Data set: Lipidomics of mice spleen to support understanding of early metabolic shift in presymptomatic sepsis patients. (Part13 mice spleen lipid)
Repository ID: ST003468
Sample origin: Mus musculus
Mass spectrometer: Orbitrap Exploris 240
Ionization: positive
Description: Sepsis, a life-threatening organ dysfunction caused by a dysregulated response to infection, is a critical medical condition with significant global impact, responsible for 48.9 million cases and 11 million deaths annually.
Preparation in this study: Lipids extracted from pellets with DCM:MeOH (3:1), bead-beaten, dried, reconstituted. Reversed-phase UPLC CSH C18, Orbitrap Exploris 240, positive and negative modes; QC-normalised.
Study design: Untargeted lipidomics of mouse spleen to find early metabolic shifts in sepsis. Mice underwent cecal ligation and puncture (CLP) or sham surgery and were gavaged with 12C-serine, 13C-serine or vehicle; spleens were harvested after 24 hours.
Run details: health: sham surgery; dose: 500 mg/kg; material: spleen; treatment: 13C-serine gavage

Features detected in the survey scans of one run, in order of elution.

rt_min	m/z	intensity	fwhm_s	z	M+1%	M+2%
13.51	1346.239	3.6e5	10	1	95	-
13.51	1296.344	3.6e5	4	-	-	-
13.51	741.196	3.1e5	3	-	-	-
13.51	223.064	3.1e5	9	-	-	-
13.51	537.535	3.0e5	8	-	-	-
13.52	782.606	4.1e6	4	1	47	11
13.52	1284.275	7.8e5	7	1	115	-
13.52	802.249	5.5e5	3	1	65	-
13.52	969.724	5.3e5	3	-	-	-
13.52	1341.335	4.8e5	5	-	-	-
13.54	817.193	3.9e6	3	1	76	63
13.54	862.288	3.6e6	4	1	83	72
13.54	980.333	3.3e6	3	1	93	82
13.54	999.292	2.0e6	4	1	86	53
13.54	945.200	1.9e6	3	1	84	89
13.54	998.292	1.9e6	4	-	-	-
13.54	548.504	1.2e6	7	-	-	-
13.54	929.223	1.0e6	3	-	-	-
13.54	1236.263	5.8e5	6	1	107	-
13.54	1446.160	5.7e5	5	1	103	-
13.54	950.284	3.9e5	3	-	-	-
13.54	1299.344	3.7e5	3	-	-	-
13.54	1226.250	3.6e5	8	-	-	-
13.54	1160.262	3.0e5	4	-	-	-
13.55	930.223	1.4e6	3	1	92	56
13.55	685.436	9.6e5	22	1	49	-
13.55	752.558	7.5e5	5	-	-	-
13.55	1342.335	7.0e5	5	-	-	-
13.55	686.572	6.9e5	3	-	-	-
13.55	796.664	5.7e5	3	1	60	-
13.55	739.552	5.6e5	8	-	-	-
13.55	1297.343	4.6e5	3	-	-	-
13.56	1387.193	1.1e6	4	1	95	92
13.56	1386.193	7.7e5	3	-	-	-
13.56	1222.329	6.6e5	3	-	-	-
13.56	1102.197	4.5e5	7	-	-	-
13.56	964.782	3.8e5	8	-	-	-
13.57	1058.255	2.9e6	5	1	101	94
13.57	909.284	2.4e6	3	-	-	-
13.57	908.278	2.3e6	3	-	-	-
13.57	910.281	2.2e6	3	1	55	-
13.57	1114.313	1.5e6	3	-	-	-
13.57	993.329	1.0e6	3	-	-	-
13.57	951.288	9.0e5	4	-	-	-
13.57	1117.321	8.0e5	3	-	-	-
13.57	300.145	5.0e5	22	-	-	-
13.57	304.300	4.5e5	14	-	-	-
13.58	1139.253	3.4e6	5	1	37	-
13.58	990.239	2.3e6	3	-	-	-
13.58	1007.343	1.8e6	3	-	-	-
13.58	889.232	1.5e6	3	-	-	-
13.58	877.160	1.2e6	2	-	-	-
13.58	770.651	3.8e5	3	-	-	-
13.59	876.685	3.3e6	4	-	-	-
13.59	806.606	2.7e6	6	1	51	-
13.59	890.233	1.9e6	3	1	68	-
13.60	826.667	3.1e6	5	1	38	-
13.60	1370.364	1.6e6	5	1	84	80
13.60	972.735	1.6e6	3	-	-	-
13.61	355.070	4.1e6	5	-	-	-
13.61	359.029	4.0e6	6	-	-	-
13.61	299.062	3.3e6	5	1	21	-
13.61	1187.352	2.8e6	5	-	-	-
13.61	285.010	2.8e6	4	-	-	-
13.61	356.071	2.0e6	4	-	-	-
13.61	1132.304	1.8e6	3	1	93	-
13.61	360.029	1.7e6	3	-	-	-
13.61	286.587	1.6e6	3	-	-	-
13.61	227.449	1.3e6	5	-	-	-
13.61	426.320	1.3e6	5	-	-	-
13.61	287.335	1.1e6	3	-	-	-
13.61	287.086	1.1e6	3	-	-	-
13.61	897.636	9.5e5	5	-	-	-
13.61	357.067	8.7e5	4	-	-	-
13.61	415.037	8.4e5	3	-	-	-
13.62	1114.286	3.8e6	3	-	-	-
13.62	1148.109	3.0e6	3	-	-	-
13.62	268.978	2.8e6	4	-	-	-
13.62	1173.339	2.6e6	4	-	-	-
13.62	800.653	2.5e6	6	1	62	-
13.62	825.620	2.0e6	3	-	-	-
13.62	308.026	1.8e6	3	-	-	-
13.62	225.043	1.7e6	3	-	-	-
13.62	286.837	1.6e6	3	-	-	-
13.62	429.089	1.4e6	5	-	-	-
13.62	361.025	1.3e6	3	-	-	-
13.62	1217.405	1.3e6	4	-	-	-
13.62	227.022	1.2e6	5	-	-	-
13.62	371.102	1.1e6	5	-	-	-
13.62	281.051	9.5e5	5	-	-	-
13.63	824.614	1.5e6	5	-	-	-
13.63	903.654	1.4e6	5	-	-	-
13.64	1250.283	3.2e6	29	1	124	-
13.64	696.239	1.3e6	4	-	-	-
13.64	838.628	1.2e6	3	-	-	-
13.64	697.240	1.1e6	3	-	-	-
13.64	892.221	6.8e5	3	-	-	-
13.65	980.333	2.9e6	5	1	99	101
13.65	817.193	2.2e6	3	1	77	75
13.65	1118.226	2.0e6	3	1	102	77
